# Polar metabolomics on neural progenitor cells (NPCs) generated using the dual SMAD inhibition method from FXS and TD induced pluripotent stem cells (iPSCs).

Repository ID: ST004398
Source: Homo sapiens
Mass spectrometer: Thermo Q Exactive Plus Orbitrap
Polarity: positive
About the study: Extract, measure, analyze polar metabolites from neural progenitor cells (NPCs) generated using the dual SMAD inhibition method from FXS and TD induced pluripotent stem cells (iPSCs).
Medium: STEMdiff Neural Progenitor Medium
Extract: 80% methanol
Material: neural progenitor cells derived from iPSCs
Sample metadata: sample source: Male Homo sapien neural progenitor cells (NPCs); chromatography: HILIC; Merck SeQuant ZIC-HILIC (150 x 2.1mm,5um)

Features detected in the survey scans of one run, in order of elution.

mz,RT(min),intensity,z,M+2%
115.050,16.05,4.2e4,-,-
198.124,16.05,4.2e4,-,-
212.106,16.05,3.6e4,-,-
193.095,16.10,4.5e4,-,-
476.852,16.10,4.4e4,-,-
123.051,16.10,4.0e4,-,-
199.097,16.10,3.8e4,-,-
227.127,16.10,3.2e4,-,-
129.070,16.12,4.2e4,-,-
83.050,16.12,4.1e4,-,-
224.165,16.12,4.0e4,-,-
225.185,16.12,4.0e4,-,-
186.008,16.12,3.8e4,-,-
127.123,16.12,3.6e4,-,-
274.944,16.15,6.8e4,-,-
165.077,16.15,4.6e4,-,-
115.076,16.15,4.0e4,-,-
194.126,16.15,3.2e4,-,-
253.216,16.15,3.2e4,-,-
202.918,16.17,4.8e4,-,-
125.060,16.17,4.2e4,-,-
209.117,16.17,3.9e4,-,-
157.170,16.17,3.9e4,-,-
122.970,16.17,3.8e4,-,-
99.067,16.20,3.5e4,-,-
171.102,16.22,4.0e4,-,-
262.907,16.22,3.8e4,-,-
255.195,16.22,3.7e4,-,-
219.989,16.24,5.7e4,-,-
166.123,16.24,5.0e4,-,-
159.100,16.24,4.8e4,-,-
226.180,16.27,3.7e4,-,-
219.186,16.27,3.2e4,-,-
269.099,16.29,3.9e4,-,-
228.196,16.29,3.3e4,-,-
102.013,16.32,3.9e4,-,-
139.098,16.34,4.2e4,-,-
140.071,16.36,3.7e4,-,-
207.138,16.36,3.5e4,-,-
239.106,16.39,2.6e5,-,-
